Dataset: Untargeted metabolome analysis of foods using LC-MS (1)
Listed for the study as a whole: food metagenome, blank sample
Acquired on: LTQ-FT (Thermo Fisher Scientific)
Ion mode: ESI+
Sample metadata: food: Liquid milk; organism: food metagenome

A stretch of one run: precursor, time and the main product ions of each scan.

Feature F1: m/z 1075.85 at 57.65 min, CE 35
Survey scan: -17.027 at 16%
495.1320:34 567.2325:47 584.8190:21 626.6824:14 649.5406:17 676.8984:28 686.3879:41 731.9765:57 863.2853:100 917.7969:14 921.5475:18 1020.7356:72 1048.5950:21 1057.3485:68 1059.1240:32 1060.8282:19

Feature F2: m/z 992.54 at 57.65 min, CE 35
381.9534:22 537.0002:9 794.6570:35 940.8517:32 945.9507:51 955.0197:100 974.5446:11

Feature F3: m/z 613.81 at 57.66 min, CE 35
188.9662:13 378.1008:19 424.2346:15 440.3276:28 453.8394:100 468.2109:24 535.5269:34 563.5521:95 588.8140:40 595.4691:6 596.1695:7 597.5650:22 605.3619:33

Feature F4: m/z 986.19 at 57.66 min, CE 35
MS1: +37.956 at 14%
561.7675:28 688.2864:37 742.6061:17 755.1381:23 792.8208:42 864.1837:35 909.7228:26 917.8124:22 939.9117:37 941.7849:71 948.3549:40 958.5217:40 959.4651:68 963.0444:67 965.5908:100 968.0574:38 969.2620:63 970.2269:18

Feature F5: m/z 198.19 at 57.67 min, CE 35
66.8923:14 69.0109:19 78.9743:19 80.9330:27 82.9508:72 92.9890:26 95.0081:29 96.9353:100 99.9143:27 106.9093:67 109.0606:13 110.9244:43 113.9692:22 124.9378:15 128.0730:21 156.1820:24 180.1611:42 181.1861:20

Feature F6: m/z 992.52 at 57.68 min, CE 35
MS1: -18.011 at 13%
534.4587:15 604.6773:15 708.3051:16 719.6409:17 733.0211:13 754.1946:16 765.2026:33 830.7178:22 832.5491:19 835.6718:23 865.9523:36 871.9738:18 956.3174:16 959.0203:18 961.2996:100 966.2368:54 970.9929:20 975.3463:16

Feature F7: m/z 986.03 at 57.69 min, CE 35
601.4165:12 663.2373:11 711.0330:8 742.3930:10 754.6429:55 797.0314:11 863.5968:23 903.9769:53 923.7448:15 929.1598:35 940.6926:24 942.2845:37 952.9705:37 958.3752:15 965.4164:23 966.0505:9 968.7212:7 969.5510:100

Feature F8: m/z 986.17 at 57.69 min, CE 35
421.3942:6 682.2194:26 718.9436:33 732.7649:6 744.4082:10 755.1483:19 897.4733:8 900.6201:13 936.1510:30 937.5559:23 938.3347:15 942.6509:32 957.2709:20 965.4469:100 969.3501:22 970.1593:23 971.6870:57 981.0789:12

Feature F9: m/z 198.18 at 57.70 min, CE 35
69.0010:27 78.8916:16 81.0204:40 83.0029:92 86.0805:9 93.0415:35 97.0103:100 100.0690:16 106.9949:60 110.9951:60 114.1271:31 121.1531:39 125.0890:20 128.0552:32 135.1495:11 156.9508:20 162.9961:24 180.1528:16

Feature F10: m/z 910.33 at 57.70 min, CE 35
492.9379:26 550.1998:17 590.0531:37 734.4856:23 742.5477:100 744.6525:25 811.4179:28 828.0870:14 836.5655:43 837.3057:17 838.2365:20 839.0781:57 853.9844:12 860.6573:42 871.4931:43 888.9445:65 892.3438:11 893.2375:15

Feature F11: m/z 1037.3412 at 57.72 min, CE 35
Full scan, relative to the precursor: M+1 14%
377.0445:100 408.4547:33 508.3658:46 576.4746:27 640.0763:38 793.3885:63 967.7444:80

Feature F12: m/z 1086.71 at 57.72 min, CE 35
695.6027:37 745.1508:21 795.5958:10 941.3700:7 978.9895:15 1008.5986:100 1009.7802:17 1071.8044:17

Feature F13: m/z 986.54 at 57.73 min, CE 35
548.5550:9 662.9390:10 730.8713:16 743.8388:20 825.8453:25 826.8276:14 831.9702:26 837.5701:20 855.9762:29 885.7036:12 897.0692:7 943.0140:38 961.1423:20 961.8223:8 963.9126:100 966.2520:44 969.3655:45 978.0452:8

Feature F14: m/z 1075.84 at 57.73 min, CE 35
378.1376:29 395.4010:29 821.9496:80 843.1727:100 863.4209:73 883.0447:37 900.0631:15 903.2460:55 984.6106:56 1033.2686:27 1060.6167:30

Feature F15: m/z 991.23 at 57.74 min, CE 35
441.1437:56 473.5728:22 512.5327:36 530.0939:19 629.7291:23 651.1826:40 673.6707:27 832.5472:100 833.4308:40 849.6523:7 870.6890:39 936.6958:14 944.6440:5 946.8657:19 947.7444:65 970.4153:15 971.3931:25

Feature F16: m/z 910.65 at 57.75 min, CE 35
324.1694:22 450.8531:20 549.0512:29 595.3799:42 643.2338:38 667.5903:28 676.2105:20 742.3741:55 792.6934:36 821.5536:36 831.4785:16 834.4121:55 848.8309:41 861.8613:42 863.2134:31 867.8850:27 883.4031:100 887.8732:76

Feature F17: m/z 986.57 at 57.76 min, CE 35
518.5878:21 653.3388:24 683.1523:22 748.0430:23 796.6128:22 864.5691:28 865.9277:23 867.6456:79 908.8992:34 921.8656:26 927.9170:32 937.6298:100 949.3999:31 950.4099:32 963.3962:78 965.8826:40 966.8984:52 969.4675:47

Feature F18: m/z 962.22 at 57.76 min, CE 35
529.6411:7 735.5410:19 759.2438:12 786.8177:10 812.8959:87 863.4142:25 892.4696:12 900.9293:100 943.5313:36 947.6038:14

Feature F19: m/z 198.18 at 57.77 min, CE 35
70.9877:4 72.0601:23 80.9454:24 93.0766:15 95.0207:34 97.0325:68 100.0164:15 107.0827:28 107.9602:5 108.9935:11 110.9147:39 114.1125:9 121.0109:100 122.9989:4 124.0065:12 127.9899:39 157.0367:6 163.2054:17

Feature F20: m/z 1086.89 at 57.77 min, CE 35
805.1709:26 864.0789:15 866.2452:29 922.7458:24 972.2493:16 1026.7657:100 1042.4669:10 1046.4006:55 1060.9690:72

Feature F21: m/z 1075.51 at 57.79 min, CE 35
754.4650:44 792.2139:100

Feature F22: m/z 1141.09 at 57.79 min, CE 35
752.6025:73 805.9224:100

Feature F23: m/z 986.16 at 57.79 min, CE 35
489.2841:32 498.8636:25 548.4752:20 676.5128:39 689.1306:15 742.2195:21 742.8204:40 761.5100:16 787.5142:21 792.2260:32 792.9751:32 812.3788:18 865.6896:100 900.4142:23 915.8717:16 918.0713:17 936.2462:27 950.1906:25

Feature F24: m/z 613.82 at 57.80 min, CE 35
282.8355:100 371.2936:44 411.5054:27 525.1867:58 558.0187:15 580.4402:75 595.1526:46 596.2900:20

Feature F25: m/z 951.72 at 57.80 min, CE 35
399.3090:4 606.6907:7 732.9969:23 738.2127:26 786.5973:4 788.5295:7 836.1172:10 836.8152:4 852.4147:6 907.3712:10 908.1177:5 926.3600:100 929.2918:22 931.2120:4 934.2313:22 934.9312:7 938.2581:15 939.0822:5

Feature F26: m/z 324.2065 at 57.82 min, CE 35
268.2204:100

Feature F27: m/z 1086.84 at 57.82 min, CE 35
392.7610:11 650.2917:10 763.7324:6 779.4906:15 900.5985:28 924.7106:10 927.4482:10 1003.1873:31 1003.8470:18 1008.2140:33 1012.8616:36 1021.6957:46 1022.3009:22 1032.3792:39 1049.7676:39 1051.1646:85 1055.3496:100 1069.3214:13

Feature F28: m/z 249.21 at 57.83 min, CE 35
114.9743:13 116.8599:16 172.9403:100 174.9830:11 190.8162:4 192.8791:2 206.9735:2 231.0336:9

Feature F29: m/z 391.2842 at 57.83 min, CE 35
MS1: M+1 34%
132.9308:36 149.0726:50 171.2072:8 201.1376:27 280.2646:10 289.3546:12 292.0112:6 320.2179:17 325.3661:100 342.3412:12 343.2726:64 356.7575:20 357.3646:64 374.2900:61 375.1736:6

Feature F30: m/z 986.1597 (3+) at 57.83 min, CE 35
1006.6327:6 1033.9565:14 1053.2539:7 1068.7854:6 1892.8043:8 1921.2074:12 1928.7175:7 1948.8888:9 1958.2223:10 1960.3811:14 1961.4139:9 1962.4083:7 1968.3998:100 1972.6844:8 1974.5964:7 1978.3549:46 1989.8030:7 1990.8285:11

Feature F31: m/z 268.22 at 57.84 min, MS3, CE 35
212.1614:100 252.2172:5

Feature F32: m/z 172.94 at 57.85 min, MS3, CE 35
58.7928:40 115.0575:62 116.6161:100

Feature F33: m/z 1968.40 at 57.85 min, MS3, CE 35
1796.2065:26 1827.0486:29 1837.9575:23 1900.9053:34 1909.8359:21 1924.8108:15 1931.9353:68 1934.8271:12 1937.2585:35 1938.5520:18 1939.4502:12 1941.7256:12 1946.3284:14 1954.0142:14 1956.7102:26 1960.4978:100 1961.4597:22 1962.2273:12

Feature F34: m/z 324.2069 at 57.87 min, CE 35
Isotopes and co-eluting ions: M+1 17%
212.0576:3 268.1297:100

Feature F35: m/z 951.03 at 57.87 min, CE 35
355.1627:30 763.4208:16 783.6041:32 853.9717:100 854.7057:45 871.1042:93 876.2618:56 915.0047:30

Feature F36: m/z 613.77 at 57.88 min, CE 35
365.7921:31 434.1300:29 458.4187:100 481.5354:22 595.2105:75 595.9543:48

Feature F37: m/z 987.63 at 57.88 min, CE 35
653.4740:6 668.9792:15 725.8405:17 754.6838:10 787.8395:5 814.0575:31 846.9056:10 898.9064:6 907.8762:17 915.2942:18 916.0013:12 918.8041:39 921.9757:49 923.0837:22 932.5549:33 968.8074:17 972.3481:100

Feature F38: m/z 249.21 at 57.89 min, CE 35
100.9243:3 172.8996:100 174.9454:7 188.9509:3 203.0835:5 231.0843:15

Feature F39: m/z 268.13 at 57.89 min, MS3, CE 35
212.0855:100 252.2067:3

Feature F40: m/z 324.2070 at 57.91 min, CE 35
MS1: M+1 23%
212.1100:3 268.1430:100

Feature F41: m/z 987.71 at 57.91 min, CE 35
466.1050:8 501.7955:12 558.7841:9 609.3680:5 611.7361:18 624.1234:33 732.0814:29 865.6926:16 872.6819:42 906.4355:22 918.2773:45 928.2988:9 952.3436:22 966.1785:19 968.7627:100 969.8903:21 973.1560:23 978.8149:19

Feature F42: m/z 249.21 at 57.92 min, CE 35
100.9111:7 114.9151:25 135.0302:3 172.9696:100 175.0144:10 207.0420:3 220.8414:3 231.0298:22

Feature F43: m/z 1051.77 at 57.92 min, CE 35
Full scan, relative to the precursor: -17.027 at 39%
423.4336:25 855.6461:100 885.6862:15 905.3459:23 948.2015:32 979.9857:15 1025.5872:39 1034.8932:56

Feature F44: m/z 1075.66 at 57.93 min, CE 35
392.3689:33 773.9155:10 864.4441:14 900.6184:100 907.6012:67 975.8035:23 982.8755:28 1057.8157:33 1058.9122:28

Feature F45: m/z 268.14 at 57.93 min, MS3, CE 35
212.0354:100 252.1586:7

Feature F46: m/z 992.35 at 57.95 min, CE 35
478.4215:8 580.2371:14 678.0760:35 681.7787:73 683.3980:8 686.6973:10 704.0097:16 732.5835:25 758.1242:14 794.1425:25 850.9386:28 884.4893:14 898.6465:8 961.5403:15 964.6913:91 970.3893:56 974.9869:27 980.2305:100

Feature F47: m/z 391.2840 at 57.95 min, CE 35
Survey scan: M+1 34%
122.9056:18 126.8941:12 147.0127:12 149.0363:100 150.0439:45 167.0082:46 167.9550:38 199.1496:15 211.1879:15 229.1983:23 260.2119:27 278.9333:32 280.0280:67 292.2890:16 325.1301:42 343.2238:24 357.0200:16 370.1357:24

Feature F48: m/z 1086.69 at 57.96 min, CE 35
629.1975:14 761.5864:100 816.7415:34 880.7717:35 928.8501:57 943.9862:80 984.5656:39 1003.7637:66 1058.6949:23

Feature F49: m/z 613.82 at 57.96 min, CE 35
349.3933:10 355.7926:61 398.0203:35 433.1608:21 457.5322:38 539.4453:14 567.9370:40 568.8765:8 576.2802:35 595.3796:100

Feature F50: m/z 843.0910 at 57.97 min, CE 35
525.1357:68 555.4690:22 600.0056:48 618.0527:56 657.6050:100 685.8444:35 706.0590:68 746.7892:20 759.7192:39 760.7242:66 791.3181:33 799.6711:29 823.5941:31

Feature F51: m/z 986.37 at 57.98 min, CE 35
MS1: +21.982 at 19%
590.5276:18 678.1187:12 725.9584:27 743.4427:10 824.7329:16 833.7045:9 846.8251:31 863.5419:16 870.5985:9 882.1086:51 917.7848:17 918.6835:50 947.0747:13 964.1331:100 965.0022:38 966.2455:81 967.4418:8 969.0645:61

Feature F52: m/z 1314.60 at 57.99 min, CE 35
427.6949:13 811.5295:4 835.3855:6 893.8800:7 898.6337:5 909.4873:77 922.7810:17 946.9991:70 1028.5996:42 1098.3231:43 1152.5326:8 1240.4609:10 1295.8691:100

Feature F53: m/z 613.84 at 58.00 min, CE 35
270.9225:14 449.3909:46 501.0787:31 516.9686:7 567.9628:32 595.0424:25 605.6095:100

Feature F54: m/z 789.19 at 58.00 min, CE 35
416.5935:57 549.4274:13 596.9012:10 707.5126:100

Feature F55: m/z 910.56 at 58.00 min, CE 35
487.2458:14 548.2458:9 614.8016:56 654.3551:15 672.3714:35 743.1141:12 759.6319:51 787.2949:19 808.4904:60 836.5307:11 843.4052:9 860.1125:100 864.9028:13 868.3956:27 882.1220:54 885.8412:11 888.6199:21 898.1391:8

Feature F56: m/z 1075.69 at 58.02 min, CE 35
653.3489:100 742.3209:30 912.2802:76 982.5983:22 1057.0449:25

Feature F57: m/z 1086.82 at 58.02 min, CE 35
461.7420:28 629.6328:9 732.0834:43 791.8486:44 1018.7029:57 1029.5787:57 1057.8468:44 1067.6028:29 1072.0018:100

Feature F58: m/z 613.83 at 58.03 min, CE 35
325.3971:65 363.9599:35 482.1051:31 515.5092:59 537.2852:29 559.3881:79 577.2369:42 591.5703:56 593.3605:20 595.3858:100 596.3683:14

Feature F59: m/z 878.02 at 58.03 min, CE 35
422.8231:33 440.3936:19 560.1670:7 603.3365:10 623.2103:10 630.0360:23 639.7894:9 651.3133:13 744.1694:10 756.5256:100 762.6669:10 788.1276:76 813.7289:13 830.8666:26 833.7316:19 843.4388:8 866.1799:10 868.0615:24

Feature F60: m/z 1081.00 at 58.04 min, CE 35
457.1037:22 546.3292:6 595.4421:9 714.5275:27 744.5536:11 756.3459:36 770.8274:28 784.2526:100 842.7108:25 850.1727:34 863.7961:15 932.9524:12 938.7333:29 943.7996:9 949.8120:64 968.6587:29 984.4762:93 1008.6406:5

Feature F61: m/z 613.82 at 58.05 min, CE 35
245.0378:18 309.2297:37 429.4637:17 528.3035:16 560.1288:18 576.6319:86 581.1401:100 593.2412:48 595.1985:33 596.1580:40 604.6498:57

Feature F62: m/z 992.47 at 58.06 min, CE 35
376.7883:23 418.7635:8 449.4254:7 672.6670:17 731.0220:19 788.6772:6 789.5504:16 812.4664:12 854.7571:59 859.7050:28 864.5856:16 865.7904:11 930.0995:100 964.1565:38 965.8204:98 967.2644:12 973.7859:20 985.6110:5

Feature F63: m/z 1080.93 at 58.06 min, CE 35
464.4623:17 562.1725:85 678.0283:45 700.4034:16 790.5074:51 965.2334:22 966.0879:15 981.3835:100 1059.6222:54 1070.5101:19

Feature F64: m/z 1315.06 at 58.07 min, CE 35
898.7333:6 977.7466:7 1084.0408:12 1096.1421:7 1131.2000:6 1151.5104:12 1152.6873:7 1155.9990:15 1170.7156:6 1213.0968:9 1235.6968:9 1260.0919:10 1279.0479:14 1287.7679:6 1290.6405:12 1293.8931:20 1296.0685:100 1298.7820:11

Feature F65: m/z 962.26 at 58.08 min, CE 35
478.7935:56 689.0677:48 820.2286:100 890.7302:43 917.7473:53 927.0184:21 935.4932:13 945.8389:19

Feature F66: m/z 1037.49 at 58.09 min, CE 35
529.4820:14 638.1216:7 654.5591:61 767.0894:33 880.4075:24 893.7997:59 898.8856:33 922.2145:100 933.6490:12 959.6772:78 966.9089:6 1008.8103:43 1013.4106:32

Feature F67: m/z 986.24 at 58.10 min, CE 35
547.8390:16 647.5319:24 654.1752:17 726.7767:12 742.4838:19 754.7318:18 792.1321:13 825.2764:22 826.6346:15 864.0067:10 866.0294:11 884.4453:26 897.7991:15 908.2034:16 933.4163:17 941.1604:21 942.6028:100 969.8965:24

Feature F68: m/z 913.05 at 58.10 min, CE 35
513.6578:8 617.2040:31 633.4713:33 657.9130:26 706.9481:9 831.3489:23 857.5150:26 877.6397:100 885.7643:12 895.4666:9 896.3600:17

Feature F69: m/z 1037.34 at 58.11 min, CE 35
503.8300:9 674.8103:41 829.7009:31 830.3269:8 848.7867:7 875.0461:12 885.4565:8 903.6377:8 910.6604:7 940.6012:23 959.8424:41 1008.6504:16 1015.1732:100 1032.4543:15

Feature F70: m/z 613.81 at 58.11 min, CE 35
255.9504:45 351.1531:69 454.2518:15 554.7632:65 577.0609:36 577.7194:100 595.0190:77

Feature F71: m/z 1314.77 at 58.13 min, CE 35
533.9179:17 885.6570:20 898.8047:23 1065.7485:34 1083.5299:42 1094.8628:13 1170.5664:29 1180.0110:13 1191.3423:16 1213.0649:19 1222.8715:66 1265.5330:18 1282.6604:100 1286.4055:76 1287.1394:33 1289.1145:57 1293.6620:48 1296.0850:26

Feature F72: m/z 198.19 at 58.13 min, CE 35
78.9729:20 81.0276:18 82.9446:82 93.0090:44 95.0524:30 96.9781:100 99.9244:38 106.9672:64 113.9843:44 121.0319:31 128.1527:24 135.1340:15 142.1132:12 156.1272:16 156.9037:18 163.1302:11 180.2266:36 181.2017:14

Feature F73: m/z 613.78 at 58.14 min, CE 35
351.2189:48 451.0016:10 477.2803:33 527.4113:27 567.1898:69 571.0361:10 585.0037:100 595.2307:11 596.1202:83

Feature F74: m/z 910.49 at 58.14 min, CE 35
646.3163:5 678.5541:31 691.4332:11 771.6307:15 810.7536:14 812.5952:5 831.6168:48 854.3563:43 864.8279:100 890.1431:28 900.3552:37
